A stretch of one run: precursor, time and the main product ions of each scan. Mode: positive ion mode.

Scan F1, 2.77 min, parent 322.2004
74.930 6
90.965 7
146.058 5
186.872 6
195.082 6
220.932 5
235.922 6
242.057 5
243.017 6
246.066 7
250.854 7
254.909 8
259.138 3
282.919 4
282.962 6
303.064 7
307.199 4
310.020 5
313.208 8
322.200 100

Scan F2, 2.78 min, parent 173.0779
115.072 4
121.006 5
131.923 4
132.004 19
149.938 6
149.959 10
150.012 15
154.943 8
159.015 9
162.988 7
170.072 7
173.079 100

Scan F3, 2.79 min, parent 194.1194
85.049 14
133.085 4
135.044 16
137.041 12
138.128 16
149.013 14
150.931 9
164.987 7
168.943 9
175.096 7
183.027 7
194.119 100

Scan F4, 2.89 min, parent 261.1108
117.066 4
131.004 6
138.988 7
178.949 7
193.001 6
194.074 7
237.024 8
239.912 4
261.109 100

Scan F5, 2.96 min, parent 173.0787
84.938 8
84.948 9
104.031 9
113.965 7
131.030 6
131.931 15
131.950 7
132.004 14
133.928 5
137.097 9
140.029 12
148.944 5
149.942 24
149.982 3
150.014 30
150.045 5
151.016 7
162.009 10
167.947 8
173.079 100

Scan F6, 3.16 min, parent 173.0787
84.938 5
84.958 5
89.010 8
113.131 6
131.919 5
132.006 14
148.988 10
149.015 6
149.942 15
149.989 7
150.009 18
167.958 5
168.979 8
173.079 100

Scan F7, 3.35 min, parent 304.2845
118.086 6
121.075 8
123.081 9
160.028 7
172.955 7
176.915 6
184.010 4
189.085 9
198.986 7
200.869 6
216.093 8
220.859 7
222.857 7
240.864 8
244.927 7
256.262 13
263.086 5
284.046 10
289.298 7
294.914 7
302.272 5
304.288 100

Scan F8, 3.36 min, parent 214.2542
77.004 13
84.960 11
121.087 10
125.989 30
131.930 16
133.930 6
143.996 23
149.939 9
151.937 8
161.984 9
167.025 10
172.960 6
187.008 11
193.002 10
196.980 4
197.005 11
211.028 9
214.255 100

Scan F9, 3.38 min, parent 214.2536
131.030 7
132.889 5
142.083 5
143.949 6
149.933 11
155.976 6
162.009 5
163.006 5
172.073 6
172.957 4
172.981 6
181.153 9
195.012 6
204.998 7
214.254 100

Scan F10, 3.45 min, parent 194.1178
80.948 4
89.057 17
108.080 7
126.030 14
130.998 4
131.087 3
133.089 6
135.006 9
136.047 6
138.960 7
145.036 7
160.045 9
160.985 3
161.958 10
166.049 7
169.968 11
170.974 7
171.070 11
172.191 11
172.995 7
177.019 11
177.984 7
194.119 100

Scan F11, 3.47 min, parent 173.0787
98.996 11
131.032 9
131.930 5
131.969 7
132.004 18
133.057 6
141.003 11
149.944 16
150.015 15
151.020 7
173.079 100

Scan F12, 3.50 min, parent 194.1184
83.074 8
134.955 10
135.046 14
136.051 9
148.989 5
152.930 6
153.000 9
154.966 9
163.068 12
164.986 6
171.012 17
174.044 8
175.037 7
177.018 9
177.109 6
188.922 7
188.955 8
190.053 9
194.119 100

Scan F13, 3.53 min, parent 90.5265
79.013 20
87.006 20
88.023 100
89.006 14

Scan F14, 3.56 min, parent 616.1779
177.045 6
189.083 5
218.839 4
227.923 6
257.071 5
260.956 5
302.979 6
312.922 7
324.397 8
334.786 4
361.980 5
382.733 5
413.046 5
426.981 5
431.865 8
434.313 9
446.190 5
453.295 5
457.867 5
479.041 6
484.695 4
486.702 7
497.158 4
498.080 5
498.142 28
501.800 5
521.023 6
525.515 6
551.183 5
556.701 7
557.157 18
558.167 23
572.271 5
579.983 5
594.767 5
616.176 100

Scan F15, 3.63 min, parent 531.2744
84.885 9
99.053 4
113.060 5
117.068 10
118.083 10
119.085 100
120.096 4
124.993 6
126.128 5
129.055 4
133.067 8
146.101 5
183.070 3
203.032 5
235.145 6
243.112 4
247.132 7
263.129 18
281.066 4
307.134 9
308.125 4
348.843 4
397.213 5
398.193 11
407.804 4
411.189 4
437.189 11
438.199 6
453.157 4
453.943 6
457.230 4
461.105 6
471.163 4
491.652 5
519.009 4
531.269 25

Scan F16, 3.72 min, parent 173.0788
86.057 6
98.985 9
109.967 9
130.062 6
130.937 9
130.973 8
131.931 21
132.004 18
132.069 6
143.997 10
146.065 8
149.940 12
150.012 27
151.981 6
154.962 10
161.059 12
167.954 14
173.078 100

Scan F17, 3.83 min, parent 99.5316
89.002 14
96.009 100
98.019 17

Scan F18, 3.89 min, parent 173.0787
84.959 8
90.904 10
128.035 6
131.934 13
131.972 9
132.003 4
132.890 11
149.941 26
150.013 46
156.979 15
173.079 100

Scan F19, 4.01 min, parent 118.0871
90.901 8
111.468 11
118.086 100

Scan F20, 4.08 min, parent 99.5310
87.005 100
88.008 57
90.947 25
96.010 32
97.029 49

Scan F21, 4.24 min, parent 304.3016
80.949 13
91.054 10
98.992 18
113.059 20
132.989 11
149.940 11
171.996 13
184.074 16
198.965 10
212.238 40
222.908 8
228.986 11
237.077 10
243.037 10
265.147 14
273.938 9
277.116 12
284.298 9
304.302 100

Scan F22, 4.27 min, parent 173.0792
128.100 10
131.929 35
132.005 32
133.932 28
140.032 14
149.938 26
149.960 16
150.015 14
156.138 9
158.984 17
173.078 100

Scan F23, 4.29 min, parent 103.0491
78.990 2
79.017 52
88.024 100
91.027 11
94.998 4
96.961 3
96.977 2
97.029 53
98.007 5
98.914 6
100.035 8
103.051 4

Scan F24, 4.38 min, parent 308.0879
77.020 14
77.041 15
123.043 13
135.002 14
152.940 14
155.029 9
159.037 13
175.071 14
204.798 10
205.007 12
223.126 15
230.935 8
244.144 8
260.261 14
267.063 11
269.002 9
274.085 10
275.097 13
280.034 8
280.910 12
285.045 9
285.074 100
286.093 13
289.093 13
293.995 12
303.086 26
308.090 14

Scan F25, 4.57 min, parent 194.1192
103.013 11
131.027 12
135.044 26
136.033 12
155.810 6
171.002 14
177.116 17
189.997 4
194.119 100

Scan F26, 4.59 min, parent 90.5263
79.020 63
79.520 11
87.004 77
88.024 100
88.526 11
88.650 7

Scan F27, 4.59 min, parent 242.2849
132.986 6
141.007 11
141.976 5
176.021 15
187.131 8
197.018 10
240.012 6
242.286 100

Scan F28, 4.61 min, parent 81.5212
76.515 17
79.018 100
79.134 7

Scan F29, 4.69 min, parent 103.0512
78.990 3
79.019 34
84.959 2
88.023 100
88.119 1
96.878 1
97.028 53
98.031 2
100.030 8
103.054 6

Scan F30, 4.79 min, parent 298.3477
95.041 8
151.150 7
158.191 17
159.194 9
172.938 6
184.212 7
184.909 9
186.219 10
194.927 11
211.931 8
212.922 10
219.026 10
230.937 11
231.876 6
232.931 6
238.916 9
242.152 9
250.939 16
257.251 8
258.832 16
258.992 10
262.086 9
280.245 9
284.009 8
298.348 100

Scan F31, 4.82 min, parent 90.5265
79.016 100
85.519 13
87.003 37
88.023 64
90.526 19

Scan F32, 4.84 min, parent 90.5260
78.966 12
79.019 15
86.980 11
87.003 78
88.024 100

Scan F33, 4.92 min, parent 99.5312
87.005 100
96.009 55
97.007 19

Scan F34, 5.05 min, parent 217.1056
90.967 7
106.067 6
133.923 7
138.064 6
151.939 14
152.020 7
158.963 7
159.009 6
175.980 7
177.008 7
192.034 6
212.996 7
217.106 100

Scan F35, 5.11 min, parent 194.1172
89.022 12
101.001 12
116.969 9
122.044 12
123.080 6
131.006 10
135.041 11
140.996 9
162.967 8
170.956 15
180.901 12
194.119 100

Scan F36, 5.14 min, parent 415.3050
84.082 8
210.884 5
229.993 10
243.096 8
255.217 7
266.086 3
272.916 4
298.209 4
298.980 5
301.062 9
310.936 7
318.960 6
333.792 5
337.059 8
337.796 5
356.874 5
357.051 5
359.186 4
365.096 10
365.781 7
369.113 5
374.811 6
388.820 5
389.005 4
391.221 3
411.881 5
412.828 9
413.220 3
413.332 5
413.365 3
415.303 100

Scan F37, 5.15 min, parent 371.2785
97.104 7
125.035 4
159.008 7
161.003 6
190.039 7
197.012 6
201.004 7
215.988 4
220.933 8
224.940 7
225.979 6
236.278 9
256.816 8
256.912 7
262.890 5
272.965 6
283.273 5
286.778 7
294.231 4
301.935 4
316.115 11
322.382 7
322.961 7
323.225 4
329.065 5
335.950 10
347.938 5
356.095 8
369.295 7
371.277 100

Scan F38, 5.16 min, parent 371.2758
192.978 4
221.050 8
234.869 6
236.955 4
241.108 4
266.903 5
274.062 5
294.840 4
305.015 4
316.953 3
325.227 5
326.031 11
330.874 4
331.189 5
349.886 2
354.339 4
355.293 4
364.984 4
371.278 100

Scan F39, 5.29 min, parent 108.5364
86.006 48
87.005 100

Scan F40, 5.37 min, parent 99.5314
87.005 73
96.008 100
97.012 66

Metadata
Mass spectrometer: maXis
Run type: pooled QC
Dataset: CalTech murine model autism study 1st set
